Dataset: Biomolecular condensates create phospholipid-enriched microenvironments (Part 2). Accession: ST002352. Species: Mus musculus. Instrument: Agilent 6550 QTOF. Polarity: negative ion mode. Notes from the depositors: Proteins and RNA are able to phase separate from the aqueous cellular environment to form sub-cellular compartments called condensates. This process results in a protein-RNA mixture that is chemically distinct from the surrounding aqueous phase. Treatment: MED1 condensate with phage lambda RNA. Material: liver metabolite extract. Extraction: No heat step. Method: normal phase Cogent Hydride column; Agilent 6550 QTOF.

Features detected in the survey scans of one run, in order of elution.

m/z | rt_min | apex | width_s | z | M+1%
311.903 | 23.16 | 2.3e4 | 121 | - | -
397.913 | 23.16 | 1.2e4 | 50 | - | -
213.970 | 23.16 | 8.3e3 | 25 | - | -
643.837 | 23.16 | 7.4e3 | 18 | - | -
156.021 | 23.18 | 1.2e4 | 53 | - | -
809.818 | 23.18 | 1.2e4 | 70 | - | -
718.827 | 23.18 | 9.8e3 | 37 | - | -
134.993 | 23.18 | 8.4e3 | 28 | - | -
104.021 | 23.18 | 7.9e3 | 10 | - | -
235.923 | 23.18 | 7.4e3 | 26 | - | -
419.378 | 23.18 | 6.6e3 | 6 | - | -
314.055 | 23.19 | 1.0e4 | 74 | - | -
532.356 | 23.19 | 8.1e3 | 22 | - | -
136.992 | 23.23 | 1.7e4 | 105 | - | -
620.872 | 23.23 | 7.7e3 | 20 | - | -
980.016 | 23.29 | 7.5e3 | 26 | - | -
242.963 | 23.31 | 1.0e4 | 32 | - | -
170.019 | 23.31 | 8.0e3 | 10 | - | -
96.977 | 23.33 | 9.9e3 | 76 | - | -
527.890 | 23.39 | 2.1e4 | 116 | - | -
421.919 | 23.39 | 8.0e3 | 10 | - | -
104.021 | 23.39 | 7.8e3 | 6 | - | -
344.939 | 23.41 | 2.1e4 | 13 | - | -
213.971 | 23.43 | 7.8e3 | 10 | - | -
261.956 | 23.44 | 7.5e3 | 6 | - | -
419.921 | 23.48 | 1.5e4 | 95 | - | -
339.925 | 23.48 | 8.1e3 | 41 | - | -
449.903 | 23.49 | 1.4e4 | 84 | - | -
155.948 | 23.52 | 1.0e4 | 71 | - | -
289.265 | 23.52 | 1.0e4 | 8 | - | -
95.980 | 23.52 | 7.0e3 | 11 | - | -
233.078 | 23.54 | 3.3e4 | 111 | - | -
543.897 | 23.56 | 9.1e3 | 33 | - | -
285.989 | 23.59 | 2.5e4 | 6 | - | -
168.989 | 23.59 | 1.2e4 | 37 | - | -
242.962 | 23.59 | 1.1e4 | 12 | - | -
615.875 | 23.59 | 8.5e3 | 9 | - | -
201.990 | 23.59 | 7.6e3 | 25 | - | -
717.827 | 23.59 | 7.5e3 | 15 | - | -
330.920 | 23.61 | 3.3e4 | 165 | - | -
332.914 | 23.62 | 1.8e4 | 108 | - | -
246.995 | 23.62 | 1.2e4 | 13 | - | -
423.917 | 23.64 | 3.3e4 | 158 | - | -
439.926 | 23.64 | 1.2e4 | 51 | - | -
289.271 | 23.64 | 9.2e3 | 8 | - | -
215.068 | 23.66 | 4.1e4 | 117 | - | -
123.044 | 23.66 | 7.4e3 | 15 | - | -
422.951 | 23.69 | 1.0e4 | 79 | - | -
438.929 | 23.72 | 2.8e4 | 137 | - | -
487.050 | 23.72 | 1.7e4 | 88 | - | -
261.956 | 23.72 | 6.5e3 | 7 | - | -
198.955 | 23.74 | 4.4e4 | 365 | - | -
329.964 | 23.74 | 1.4e4 | 94 | - | -
317.945 | 23.76 | 2.3e4 | 129 | - | -
329.923 | 23.76 | 9.6e3 | 43 | - | -
285.983 | 23.77 | 2.7e4 | 95 | - | -
304.927 | 23.79 | 2.3e4 | 123 | - | -
463.925 | 23.79 | 8.2e3 | 11 | - | -
318.942 | 23.81 | 1.9e4 | 103 | - | -
197.959 | 23.81 | 1.2e4 | 85 | - | -
541.905 | 23.82 | 1.4e4 | 87 | - | -
421.919 | 23.84 | 7.9e3 | 22 | - | -
289.265 | 23.86 | 9.6e3 | 9 | - | -
615.886 | 23.86 | 9.5e3 | 15 | - | -
213.970 | 23.86 | 9.1e3 | 18 | - | -
347.936 | 23.86 | 8.1e3 | 22 | - | -
272.089 | 23.87 | 8.8e3 | 23 | - | -
261.109 | 23.89 | 9.1e3 | 35 | - | -
526.892 | 23.92 | 1.0e4 | 41 | - | -
299.991 | 23.92 | 8.0e3 | 7 | - | -
288.951 | 23.94 | 1.8e4 | 106 | - | -
397.919 | 23.94 | 9.2e3 | 8 | - | -
346.936 | 23.95 | 3.5e4 | 189 | - | -
163.988 | 23.99 | 9.1e3 | 23 | - | -
347.003 | 23.99 | 7.9e3 | 6 | - | -
344.939 | 24.02 | 2.5e4 | 69 | - | -
144.993 | 24.04 | 9.3e3 | 10 | - | -
390.938 | 24.04 | 9.0e3 | 36 | - | -
542.902 | 24.05 | 1.7e4 | 98 | - | -
255.234 | 24.05 | 8.3e3 | 11 | - | -
345.939 | 24.07 | 2.5e4 | 167 | - | -
505.061 | 24.07 | 9.6e3 | 65 | - | -
162.983 | 24.10 | 1.1e4 | 38 | - | -
450.908 | 24.12 | 1.5e4 | 94 | - | -
168.989 | 24.15 | 1.3e4 | 25 | - | -
360.951 | 24.17 | 2.2e4 | 137 | - | -
341.003 | 24.17 | 1.5e4 | 88 | - | -
1034.991 | 24.17 | 1.4e4 | 85 | - | -
330.960 | 24.19 | 2.8e4 | 157 | - | -
226.987 | 24.19 | 2.3e4 | 162 | - | -
345.999 | 24.22 | 4.1e4 | 172 | - | -
359.954 | 24.25 | 1.5e4 | 101 | - | -
343.004 | 24.25 | 1.4e4 | 90 | - | -
335.048 | 24.25 | 1.3e4 | 79 | - | -
211.974 | 24.29 | 1.5e4 | 94 | - | -
256.978 | 24.42 | 1.7e4 | 117 | - | -
119.035 | 24.42 | 1.5e4 | 101 | - | -
244.984 | 24.47 | 1.6e4 | 104 | - | -
68.996 | 24.67 | 1.8e4 | 119 | - | -
294.091 | 24.75 | 3.2e4 | 107 | - | -
289.277 | 24.75 | 2.4e4 | 13 | - | -
344.939 | 24.78 | 1.7e4 | 6 | - | -
289.283 | 24.91 | 2.4e4 | 6 | - | -
262.069 | 24.95 | 3.1e4 | 130 | - | -
289.280 | 25.11 | 2.5e4 | 8 | - | -
76.970 | 25.20 | 1.7e4 | 11 | - | -
137.992 | 25.28 | 2.0e4 | 215 | - | -
156.003 | 25.38 | 1.8e4 | 18 | - | -
226.989 | 25.44 | 1.7e4 | 28 | - | -
256.979 | 25.53 | 1.6e4 | 40 | - | -
120.977 | 25.54 | 1.6e4 | 8 | - | -
167.019 | 25.59 | 1.9e4 | 51 | - | -
152.007 | 25.66 | 2.3e4 | 84 | - | -
120.977 | 25.73 | 1.5e4 | 4 | - | -
270.994 | 25.74 | 1.4e4 | 35 | - | -
123.012 | 25.84 | 1.2e4 | 7 | - | -
312.969 | 25.99 | 1.1e4 | 18 | - | -
335.047 | 26.04 | 3.3e4 | 61 | - | -
123.012 | 26.06 | 9.7e3 | 12 | - | -
166.982 | 26.06 | 9.3e3 | 17 | - | -
299.990 | 26.07 | 9.3e3 | 14 | - | -
178.004 | 26.09 | 2.3e4 | 43 | - | -
311.969 | 26.09 | 9.8e3 | 16 | - | -
163.988 | 26.11 | 2.5e4 | 49 | - | -
210.988 | 26.12 | 1.3e4 | 21 | - | -
224.008 | 26.12 | 8.6e3 | 13 | - | -
209.991 | 26.14 | 1.0e4 | 17 | - | -
103.004 | 26.14 | 7.4e3 | 15 | - | -
313.017 | 26.14 | 7.2e3 | 8 | - | -
253.999 | 26.16 | 1.1e4 | 17 | - | -
208.992 | 26.19 | 3.3e4 | 35 | - | -
357.029 | 26.19 | 1.0e4 | 16 | - | -
321.008 | 26.19 | 5.6e3 | 7 | - | -
296.009 | 26.20 | 3.1e4 | 24 | - | -
207.995 | 26.20 | 2.1e4 | 30 | - | -
295.012 | 26.20 | 1.6e4 | 22 | - | -
649.120 | 26.20 | 8.9e3 | 10 | - | -
405.095 | 26.20 | 7.3e3 | 4 | - | -
605.156 | 26.22 | 2.9e4 | 14 | 1 | 28
627.138 | 26.22 | 2.0e4 | 13 | - | -
339.019 | 26.22 | 1.6e4 | 14 | - | -
180.994 | 26.22 | 9.2e3 | 16 | - | -
337.017 | 26.22 | 5.0e3 | 6 | - | -
297.006 | 26.24 | 3.2e4 | 22 | 1 | 21
252.003 | 26.24 | 2.7e4 | 26 | - | -
341.011 | 26.24 | 1.9e4 | 19 | - | -
355.028 | 26.24 | 1.8e4 | 14 | - | -
251.006 | 26.24 | 1.2e4 | 15 | - | -
254.994 | 26.24 | 1.2e4 | 19 | - | -
322.006 | 26.24 | 8.4e3 | 11 | - | -
338.022 | 26.24 | 6.4e3 | 7 | - | -
294.016 | 26.24 | 6.2e3 | 7 | - | -
365.017 | 26.24 | 5.4e3 | 4 | - | -
391.007 | 26.24 | 5.3e3 | 4 | - | -
252.999 | 26.25 | 3.3e4 | 26 | - | -
354.032 | 26.25 | 2.4e4 | 14 | - | -
151.021 | 26.25 | 1.7e4 | 11 | - | -
182.965 | 26.25 | 9.5e3 | 16 | - | -
276.995 | 26.25 | 8.2e3 | 15 | - | -
323.003 | 26.25 | 7.7e3 | 9 | - | -
366.014 | 26.25 | 7.6e3 | 6 | - | -
206.999 | 26.25 | 7.2e3 | 11 | - | -
133.010 | 26.25 | 7.2e3 | 9 | - | -
336.022 | 26.25 | 6.0e3 | 7 | - | -
189.035 | 26.25 | 6.0e3 | 8 | - | -
304.053 | 26.27 | 2.5e4 | 8 | - | -
351.022 | 26.27 | 1.9e4 | 7 | - | -
353.035 | 26.27 | 1.6e4 | 14 | - | -
259.049 | 26.27 | 1.5e4 | 8 | - | -
238.037 | 26.27 | 1.4e4 | 9 | - | -
643.111 | 26.27 | 1.3e4 | 5 | - | -
239.031 | 26.27 | 1.3e4 | 11 | - | -
150.024 | 26.27 | 1.2e4 | 10 | - | -
118.037 | 26.27 | 8.7e3 | 10 | - | -
277.999 | 26.27 | 7.8e3 | 8 | - | -
373.003 | 26.27 | 7.7e3 | 6 | - | -
665.092 | 26.27 | 7.0e3 | 4 | - | -
117.020 | 26.27 | 6.7e3 | 6 | - | -
278.995 | 26.27 | 6.7e3 | 9 | - | -
308.037 | 26.27 | 6.5e3 | 7 | - | -
352.036 | 26.27 | 6.4e3 | 6 | - | -
350.051 | 26.27 | 5.8e3 | 4 | - | -
177.056 | 26.27 | 4.8e3 | 4 | - | -
131.014 | 26.29 | 4.5e4 | 12 | - | -
174.024 | 26.29 | 4.4e4 | 8 | - | -
310.025 | 26.29 | 4.4e4 | 18 | - | -
311.021 | 26.29 | 3.5e4 | 19 | 1 | 21
130.018 | 26.29 | 3.3e4 | 11 | - | -
42.002 | 26.29 | 2.6e4 | 31 | - | -
232.048 | 26.29 | 2.3e4 | 11 | - | -
223.008 | 26.29 | 2.2e4 | 31 | - | -
309.028 | 26.29 | 2.0e4 | 20 | - | -
191.036 | 26.29 | 1.3e4 | 12 | - | -
621.130 | 26.29 | 1.2e4 | 7 | - | -
147.031 | 26.29 | 1.1e4 | 11 | - | -
276.055 | 26.29 | 1.1e4 | 7 | - | -
231.051 | 26.29 | 1.1e4 | 9 | - | -
176.021 | 26.29 | 9.6e3 | 9 | - | -
288.034 | 26.29 | 8.0e3 | 6 | - | -
303.056 | 26.29 | 7.4e3 | 6 | - | -
277.051 | 26.29 | 7.4e3 | 7 | - | -
275.058 | 26.29 | 6.2e3 | 5 | - | -
190.038 | 26.29 | 5.6e3 | 6 | - | -
132.014 | 26.29 | 5.4e3 | 6 | - | -
281.039 | 26.29 | 4.4e3 | 6 | - | -
193.030 | 26.30 | 3.5e4 | 12 | - | -
267.014 | 26.30 | 3.5e4 | 21 | 1 | 25
266.018 | 26.30 | 3.5e4 | 18 | - | -
194.031 | 26.30 | 3.1e4 | 8 | - | -
233.045 | 26.30 | 2.8e4 | 12 | 1 | 25
195.027 | 26.30 | 2.6e4 | 10 | - | -
192.033 | 26.30 | 2.4e4 | 9 | - | -
173.027 | 26.30 | 2.0e4 | 12 | - | -
237.038 | 26.30 | 1.8e4 | 9 | - | -
222.011 | 26.30 | 1.6e4 | 27 | - | -
236.042 | 26.30 | 1.5e4 | 7 | - | -
388.979 | 26.30 | 1.3e4 | 5 | - | -
129.021 | 26.30 | 9.7e3 | 11 | - | -
659.086 | 26.30 | 8.5e3 | 4 | - | -
172.029 | 26.30 | 6.6e3 | 9 | - | -
215.042 | 26.30 | 6.5e3 | 7 | - | -
206.049 | 26.30 | 5.4e3 | 5 | - | -
176.059 | 26.30 | 4.2e3 | 5 | - | -
228.136 | 26.37 | 4.2e4 | 4 | - | -
436.978 | 26.37 | 2.0e4 | 6 | - | -
438.980 | 26.37 | 9.5e3 | 5 | - | -
128.997 | 26.37 | 6.8e3 | 7 | - | -
630.902 | 26.37 | 6.2e3 | 4 | - | -
452.921 | 26.39 | 3.8e4 | 4 | - | -
744.852 | 26.39 | 3.7e4 | 4 | - | -
648.874 | 26.39 | 3.0e4 | 4 | - | -
550.897 | 26.39 | 2.8e4 | 4 | - | -
842.830 | 26.39 | 2.2e4 | 4 | - | -
746.851 | 26.39 | 2.2e4 | 4 | - | -
61.017 | 26.39 | 2.1e4 | 54 | - | -
336.972 | 26.39 | 1.4e4 | 5 | - | -
238.995 | 26.39 | 1.3e4 | 7 | - | -
434.948 | 26.39 | 1.3e4 | 5 | - | -
142.976 | 26.39 | 1.3e4 | 6 | - | -
698.882 | 26.39 | 1.1e4 | 11 | - | -
894.835 | 26.39 | 9.1e3 | 4 | - | -
406.950 | 26.39 | 8.4e3 | 14 | - | -
798.857 | 26.39 | 6.7e3 | 7 | - | -
115.921 | 26.39 | 5.7e3 | 10 | - | -
700.880 | 26.39 | 5.7e3 | 9 | - | -
602.904 | 26.39 | 5.7e3 | 9 | - | -
73.029 | 26.39 | 5.4e3 | 15 | - | -
404.951 | 26.40 | 3.6e4 | 16 | - | -
502.928 | 26.40 | 2.1e4 | 14 | - | -
600.905 | 26.40 | 1.5e4 | 11 | - | -
796.859 | 26.40 | 1.0e4 | 6 | - | -
504.926 | 26.40 | 6.9e3 | 11 | - | -
164.042 | 26.44 | 1.9e4 | 112 | - | -
584.931 | 26.44 | 4.6e3 | 5 | - | -
981.019 | 26.44 | 4.3e3 | 5 | - | -
42.002 | 26.45 | 2.3e4 | 148 | - | -
222.012 | 26.45 | 1.2e4 | 5 | - | -
107.019 | 26.45 | 8.3e3 | 7 | - | -
848.864 | 26.45 | 7.1e3 | 5 | - | -
103.024 | 26.47 | 2.4e4 | 98 | - | -
164.986 | 26.47 | 1.3e4 | 28 | - | -
169.017 | 26.47 | 6.4e3 | 9 | - | -
810.909 | 26.47 | 6.1e3 | 6 | - | -
832.891 | 26.47 | 5.2e3 | 5 | - | -
794.934 | 26.47 | 4.6e3 | 4 | - | -
162.044 | 26.49 | 1.8e4 | 96 | - | -
179.001 | 26.49 | 1.3e4 | 39 | - | -
44.998 | 26.49 | 1.2e4 | 39 | - | -
115.040 | 26.49 | 6.5e3 | 8 | - | -
161.047 | 26.49 | 5.7e3 | 5 | - | -
774.952 | 26.49 | 5.3e3 | 5 | - | -
772.953 | 26.50 | 1.2e4 | 9 | - | -
343.056 | 26.50 | 1.0e4 | 28 | - | -
113.989 | 26.50 | 7.9e3 | 13 | - | -
734.998 | 26.52 | 1.6e4 | 13 | - | -
280.048 | 26.52 | 1.6e4 | 93 | - | -
163.989 | 26.52 | 6.8e3 | 9 | - | -
225.003 | 26.52 | 6.6e3 | 11 | - | -
756.979 | 26.52 | 6.1e3 | 9 | - | -
117.056 | 26.52 | 6.0e3 | 8 | - | -
279.049 | 26.54 | 1.3e4 | 71 | - | -
388.979 | 26.54 | 9.5e3 | 17 | - | -
188.039 | 26.54 | 7.5e3 | 12 | - | -
144.033 | 26.54 | 6.1e3 | 8 | - | -
176.059 | 26.54 | 5.3e3 | 8 | - | -
330.044 | 26.55 | 3.0e4 | 83 | - | -
697.041 | 26.55 | 2.3e4 | 27 | 1 | 29
147.031 | 26.55 | 1.6e4 | 73 | - | -
275.058 | 26.55 | 1.5e4 | 112 | - | -
719.023 | 26.55 | 8.3e3 | 15 | - | -
376.987 | 26.57 | 7.4e3 | 21 | - | -
338.022 | 26.57 | 6.5e3 | 5 | - | -
201.024 | 26.59 | 7.4e3 | 14 | - | -
1035.992 | 26.59 | 7.1e3 | 12 | - | -
1027.089 | 26.59 | 6.3e3 | 9 | - | -
206.051 | 26.60 | 7.9e3 | 12 | - | -
172.030 | 26.62 | 1.1e4 | 52 | - | -
233.075 | 26.62 | 6.1e3 | 12 | - | -
989.131 | 26.64 | 1.4e4 | 33 | - | -
152.019 | 26.65 | 7.5e3 | 20 | - | -
319.064 | 26.65 | 7.4e3 | 14 | - | -
681.067 | 26.67 | 1.6e4 | 34 | - | -
339.019 | 26.67 | 1.5e4 | 89 | - | -
34.968 | 26.67 | 7.2e3 | 14 | - | -
202.999 | 26.72 | 8.5e3 | 18 | - | -
351.022 | 26.73 | 2.4e4 | 73 | - | -
660.089 | 26.75 | 1.3e4 | 32 | - | -
222.018 | 26.75 | 1.2e4 | 42 | - | -
153.012 | 26.75 | 1.2e4 | 22 | - | -
661.086 | 26.75 | 1.0e4 | 26 | - | -
320.061 | 26.75 | 9.2e3 | 36 | - | -
357.037 | 26.75 | 7.7e3 | 14 | - | -
332.042 | 26.77 | 2.0e4 | 127 | - | -
189.036 | 26.77 | 9.2e3 | 34 | - | -
358.038 | 26.77 | 8.1e3 | 15 | - | -
259.002 | 26.78 | 9.1e3 | 33 | - | -
278.047 | 26.78 | 8.7e3 | 17 | - | -
321.008 | 26.78 | 7.9e3 | 19 | - | -
192.992 | 26.80 | 1.1e4 | 28 | - | -
283.264 | 26.80 | 9.1e3 | 44 | - | -
230.989 | 26.82 | 8.6e3 | 28 | - | -
287.037 | 26.83 | 1.7e4 | 102 | - | -
209.992 | 26.83 | 9.2e3 | 25 | - | -
299.003 | 26.83 | 7.5e3 | 21 | - | -
196.027 | 26.87 | 9.7e3 | 32 | - | -
366.013 | 26.88 | 1.3e4 | 54 | - | -
207.047 | 26.88 | 8.7e3 | 30 | - | -
952.179 | 26.92 | 1.3e4 | 60 | 1 | 68
210.989 | 26.92 | 1.1e4 | 27 | - | -
289.276 | 26.92 | 9.5e3 | 6 | - | -
644.115 | 26.92 | 9.1e3 | 10 | - | -
153.015 | 26.95 | 1.1e4 | 5 | - | -
251.007 | 26.95 | 9.9e3 | 34 | - | -
235.041 | 26.98 | 2.4e4 | 38 | - | -
207.995 | 26.98 | 1.5e4 | 74 | - | -
290.034 | 26.98 | 1.1e4 | 28 | - | -
190.038 | 26.98 | 1.0e4 | 10 | - | -
259.003 | 26.98 | 9.7e3 | 8 | - | -
295.012 | 27.02 | 1.5e4 | 87 | - | -
177.000 | 27.02 | 1.2e4 | 8 | - | -
215.067 | 27.02 | 1.1e4 | 34 | - | -
322.006 | 27.02 | 1.1e4 | 39 | - | -
139.998 | 27.03 | 1.2e4 | 49 | - | -
212.981 | 27.03 | 1.1e4 | 48 | - | -
161.021 | 27.03 | 1.1e4 | 37 | - | -
87.008 | 27.05 | 1.1e4 | 52 | - | -
253.999 | 27.05 | 1.0e4 | 40 | - | -
283.264 | 27.05 | 9.2e3 | 9 | - | -
348.059 | 27.07 | 1.3e4 | 58 | - | -
351.047 | 27.08 | 1.9e4 | 117 | - | -
973.157 | 27.08 | 1.9e4 | 77 | - | -
353.034 | 27.10 | 1.4e4 | 66 | - | -
215.042 | 27.10 | 1.2e4 | 64 | - | -
298.006 | 27.11 | 1.0e4 | 42 | - | -
386.086 | 27.11 | 1.0e4 | 9 | - | -
210.988 | 27.13 | 9.6e3 | 10 | - | -
323.004 | 27.15 | 1.0e4 | 47 | - | -
215.067 | 27.16 | 9.4e3 | 6 | - | -
234.027 | 27.18 | 1.9e4 | 124 | - | -
153.012 | 27.18 | 1.3e4 | 20 | - | -
235.043 | 27.20 | 2.3e4 | 20 | - | -
391.008 | 27.23 | 1.2e4 | 56 | - | -
120.035 | 27.26 | 1.6e4 | 113 | - | -
197.023 | 27.26 | 1.1e4 | 54 | - | -
234.045 | 27.31 | 1.8e4 | 151 | - | -
326.988 | 27.31 | 1.3e4 | 108 | - | -
161.021 | 27.33 | 1.0e4 | 10 | - | -
290.034 | 27.35 | 1.2e4 | 18 | - | -
192.992 | 27.35 | 1.1e4 | 25 | - | -
189.021 | 27.38 | 1.1e4 | 58 | - | -
316.044 | 27.43 | 1.3e4 | 68 | - | -
276.995 | 27.45 | 1.6e4 | 103 | - | -
674.041 | 27.48 | 1.5e4 | 75 | - | -
153.014 | 27.48 | 1.2e4 | 22 | - | -
281.045 | 27.50 | 1.3e4 | 68 | - | -
212.981 | 27.50 | 1.1e4 | 4 | - | -
254.994 | 27.55 | 1.2e4 | 14 | - | -
235.043 | 27.58 | 2.3e4 | 10 | - | -
190.020 | 27.59 | 1.3e4 | 72 | - | -
980.016 | 27.66 | 1.6e4 | 144 | - | -
226.995 | 27.68 | 1.5e4 | 112 | - | -
316.044 | 27.71 | 1.4e4 | 15 | - | -
235.021 | 27.76 | 1.3e4 | 9 | - | -
142.994 | 27.84 | 1.4e4 | 87 | - | -
289.032 | 27.93 | 1.6e4 | 102 | - | -
132.014 | 27.94 | 1.7e4 | 134 | - | -
117.020 | 27.96 | 1.7e4 | 119 | - | -
231.051 | 27.96 | 1.6e4 | 112 | - | -
223.011 | 28.11 | 1.6e4 | 105 | - | -
355.028 | 28.17 | 1.6e4 | 105 | - | -
957.183 | 28.17 | 1.5e4 | 88 | - | -
162.044 | 28.24 | 1.3e4 | 5 | - | -
289.272 | 28.37 | 1.8e4 | 15 | - | -
231.051 | 28.49 | 1.5e4 | 4 | - | -
351.048 | 28.64 | 1.5e4 | 11 | - | -
140.995 | 28.65 | 1.8e4 | 135 | - | -
117.020 | 28.70 | 1.6e4 | 7 | - | -
234.027 | 28.74 | 1.5e4 | 9 | - | -
